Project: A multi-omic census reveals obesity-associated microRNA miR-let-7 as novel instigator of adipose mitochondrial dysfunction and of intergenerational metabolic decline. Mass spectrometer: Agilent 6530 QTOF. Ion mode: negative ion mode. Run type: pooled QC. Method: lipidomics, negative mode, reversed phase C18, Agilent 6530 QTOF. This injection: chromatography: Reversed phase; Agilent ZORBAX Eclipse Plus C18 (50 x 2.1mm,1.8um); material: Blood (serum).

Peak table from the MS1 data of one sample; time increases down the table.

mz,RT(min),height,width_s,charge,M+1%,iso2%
394.978,13.00,1.1e3,5,-,-,-
410.315,13.00,1.1e3,8,-,-,-
113.074,13.00,3.3e3,10,-,-,-
422.995,13.00,1.3e3,29,-,-,-
489.297,13.00,1.1e3,15,-,-,-
827.018,13.01,1.2e3,28,-,-,-
179.063,13.02,1.3e3,11,-,-,-
978.993,13.02,1.2e3,93,-,-,-
308.000,13.03,2.1e3,4,-,-,-
793.004,13.03,1.2e3,5,-,-,-
102.937,13.04,1.6e3,25,-,-,-
270.093,13.04,1.5e3,6,-,-,-
219.012,13.04,1.2e3,6,-,-,-
373.201,13.04,1.2e3,8,-,-,-
627.217,13.04,1.1e3,9,-,-,-
341.112,13.05,2.0e3,39,-,-,-
226.987,13.05,1.1e3,5,-,-,-
520.969,13.05,2.2e3,55,-,-,-
375.181,13.05,1.8e3,39,-,-,-
745.021,13.05,1.3e3,3,-,-,-
827.009,13.05,1.1e3,9,-,-,-
301.009,13.06,1.8e3,10,-,-,-
851.001,13.06,1.2e3,48,-,-,-
241.096,13.06,1.1e3,2,-,-,-
101.001,13.07,2.4e3,18,-,-,-
139.010,13.07,1.5e3,25,-,-,-
299.149,13.07,1.2e3,7,-,-,-
285.037,13.08,1.1e3,3,-,-,-
197.966,13.09,1.5e3,52,-,-,-
895.024,13.09,1.2e3,3,-,-,-
367.031,13.09,1.1e3,3,-,-,-
471.035,13.10,2.7e3,108,-,-,-
715.256,13.10,1.3e3,3,-,-,-
527.996,13.10,1.2e3,8,-,-,-
478.993,13.10,1.1e3,20,-,-,-
718.018,13.11,1.6e3,90,-,-,-
241.100,13.11,1.2e3,3,-,-,-
308.005,13.12,2.2e3,6,-,-,-
311.171,13.12,1.7e3,28,-,-,-
423.122,13.12,1.4e3,4,-,-,-
309.172,13.12,1.3e3,5,-,-,-
225.999,13.13,2.2e3,61,-,-,-
203.034,13.13,1.8e3,19,-,-,-
209.010,13.13,1.5e3,5,-,-,-
457.001,13.14,1.9e3,35,-,-,-
169.065,13.14,1.4e3,30,-,-,-
200.976,13.14,1.2e3,8,-,-,-
881.029,13.14,1.1e3,39,-,-,-
971.001,13.14,1.1e3,6,-,-,-
551.217,13.14,2.3e3,11,-,-,-
465.019,13.14,1.3e3,25,-,-,-
792.863,13.14,1.2e3,2,-,-,-
274.966,13.14,1.1e3,26,-,-,-
308.003,13.15,2.1e3,20,-,-,-
117.055,13.15,1.2e3,11,-,-,-
195.090,13.15,1.1e3,3,-,-,-
695.014,13.16,1.7e3,15,-,-,-
422.130,13.16,1.6e3,2,-,-,-
322.989,13.16,1.1e3,10,-,-,-
189.090,13.16,1.1e3,24,-,-,-
745.032,13.17,1.7e3,22,-,-,-
217.126,13.17,1.6e3,3,-,-,-
353.210,13.17,1.5e3,13,-,-,-
221.006,13.17,1.3e3,16,-,-,-
1079.007,13.17,1.2e3,17,-,-,-
225.030,13.19,1.8e3,7,-,-,-
270.096,13.19,1.4e3,7,-,-,-
174.005,13.19,1.3e3,38,-,-,-
423.126,13.19,1.2e3,11,-,-,-
155.003,13.20,3.1e3,69,-,-,-
155.030,13.20,1.6e3,10,-,-,-
270.092,13.20,1.3e3,31,-,-,-
551.222,13.21,2.2e3,2,-,-,-
1080.985,13.21,1.2e3,128,-,-,-
253.034,13.22,2.2e3,22,-,-,-
101.000,13.22,2.2e3,4,-,-,-
422.137,13.22,1.8e3,8,-,-,-
374.999,13.22,1.6e3,19,-,-,-
373.204,13.22,1.3e3,24,-,-,-
538.026,13.22,1.2e3,8,-,-,-
624.980,13.22,1.1e3,3,-,-,-
311.169,13.23,1.7e3,15,-,-,-
531.016,13.23,1.4e3,12,-,-,-
827.024,13.23,1.2e3,21,-,-,-
465.013,13.23,1.1e3,4,-,-,-
327.112,13.23,1.1e3,4,-,-,-
520.910,13.23,1.1e3,3,-,-,-
309.175,13.24,1.6e3,9,-,-,-
895.013,13.24,1.4e3,24,-,-,-
239.004,13.24,1.1e3,3,-,-,-
159.080,13.24,2.8e3,19,-,-,-
203.036,13.24,1.6e3,9,-,-,-
449.017,13.24,1.4e3,4,-,-,-
337.235,13.24,1.2e3,11,-,-,-
447.019,13.25,3.1e3,8,-,-,-
693.005,13.25,2.6e3,20,-,-,-
370.010,13.25,1.1e3,4,-,-,-
594.990,13.25,1.1e3,4,-,-,-
139.010,13.26,1.4e3,13,-,-,-
303.005,13.26,1.3e3,11,-,-,-
447.033,13.27,3.1e3,6,-,-,-
446.982,13.27,2.5e3,6,-,-,-
531.013,13.27,1.5e3,9,-,-,-
221.001,13.27,1.2e3,8,-,-,-
422.995,13.27,1.2e3,16,-,-,-
1094.982,13.27,1.1e3,46,-,-,-
169.065,13.27,1.1e3,8,-,-,-
301.010,13.29,1.4e3,14,-,-,-
179.063,13.29,1.2e3,11,-,-,-
200.975,13.29,1.1e3,19,-,-,-
520.963,13.29,1.8e3,3,-,-,-
449.021,13.29,1.6e3,5,-,-,-
382.136,13.29,1.4e3,17,-,-,-
363.252,13.29,1.2e3,8,-,-,-
294.184,13.29,1.2e3,5,-,-,-
1061.000,13.29,1.1e3,34,-,-,-
695.014,13.30,1.9e3,45,-,-,-
581.396,13.30,1.3e3,14,-,-,-
212.102,13.31,1.4e3,15,-,-,-
202.035,13.31,1.3e3,4,-,-,-
286.188,13.31,1.1e3,40,-,-,-
474.405,13.31,1.1e3,7,-,-,-
447.014,13.32,3.2e3,4,-,-,-
551.219,13.32,2.4e3,2,-,-,-
487.306,13.32,1.9e3,85,-,-,-
353.212,13.32,1.4e3,43,-,-,-
651.001,13.32,1.1e3,5,-,-,-
102.934,13.34,1.4e3,5,-,-,-
375.003,13.34,1.4e3,5,-,-,-
198.047,13.34,1.2e3,9,-,-,-
134.050,13.34,1.6e3,19,-,-,-
226.983,13.34,1.4e3,29,-,-,-
1012.990,13.35,1.5e3,77,-,-,-
363.986,13.35,1.2e3,15,-,-,-
289.016,13.36,1.3e3,3,-,-,-
896.995,13.36,1.2e3,100,-,-,-
939.002,13.37,1.2e3,14,-,-,-
718.020,13.38,1.9e3,17,-,-,-
341.109,13.38,1.9e3,2,-,-,-
94.985,13.38,1.1e3,12,-,-,-
793.015,13.38,1.1e3,24,-,-,-
265.150,13.38,2.2e3,75,-,-,-
384.178,13.38,1.4e3,80,-,-,-
1094.992,13.38,1.1e3,5,-,-,-
365.031,13.39,2.7e3,109,-,-,-
271.088,13.39,1.9e3,67,-,-,-
522.998,13.39,1.7e3,4,-,-,-
155.029,13.39,1.5e3,3,-,-,-
374.996,13.40,1.2e3,4,-,-,-
341.114,13.41,1.7e3,6,-,-,-
179.060,13.41,1.5e3,3,-,-,-
486.993,13.41,1.4e3,32,-,-,-
650.995,13.41,1.4e3,45,-,-,-
382.134,13.41,1.3e3,5,-,-,-
239.001,13.42,1.3e3,14,-,-,-
322.990,13.42,1.2e3,15,-,-,-
370.012,13.42,1.1e3,2,-,-,-
469.208,13.43,3.0e3,10,-,-,-
101.006,13.43,2.3e3,4,-,-,-
422.134,13.43,1.5e3,16,-,-,-
449.016,13.43,1.4e3,4,-,-,-
394.984,13.43,1.2e3,6,-,-,-
851.003,13.43,1.1e3,14,-,-,-
410.316,13.44,1.4e3,60,-,-,-
375.182,13.45,1.8e3,40,-,-,-
303.004,13.45,1.2e3,21,-,-,-
142.119,13.46,1.2e3,3,-,-,-
693.011,13.47,2.0e3,3,-,-,-
301.010,13.47,1.4e3,4,-,-,-
465.015,13.47,1.2e3,8,-,-,-
676.994,13.47,1.2e3,17,-,-,-
139.011,13.48,1.6e3,34,-,-,-
155.031,13.48,1.6e3,4,-,-,-
98.945,13.48,1.4e3,4,-,-,-
523.331,13.48,1.2e3,32,-,-,-
594.983,13.48,1.1e3,15,-,-,-
225.999,13.48,2.2e3,50,-,-,-
445.992,13.48,1.2e3,10,-,-,-
101.001,13.49,2.3e3,16,-,-,-
997.011,13.49,1.4e3,124,-,-,-
977.016,13.49,1.3e3,33,-,-,-
376.103,13.49,1.1e3,13,-,-,-
181.073,13.50,1.2e3,9,-,-,-
341.109,13.51,1.6e3,2,-,-,-
202.036,13.51,1.1e3,8,-,-,-
528.985,13.52,2.6e3,5,-,-,-
404.996,13.52,1.1e3,30,-,-,-
159.081,13.53,2.7e3,5,-,-,-
857.007,13.53,1.4e3,55,-,-,-
373.204,13.53,1.4e3,32,-,-,-
363.251,13.53,1.3e3,12,-,-,-
102.936,13.53,1.2e3,38,-,-,-
896.990,13.53,1.2e3,4,-,-,-
101.020,13.53,1.9e3,4,-,-,-
382.137,13.53,1.6e3,24,-,-,-
179.064,13.53,1.3e3,2,-,-,-
1094.980,13.53,1.2e3,16,-,-,-
189.090,13.53,1.2e3,10,-,-,-
529.032,13.54,2.0e3,5,-,-,-
1119.025,13.54,1.4e3,57,-,-,-
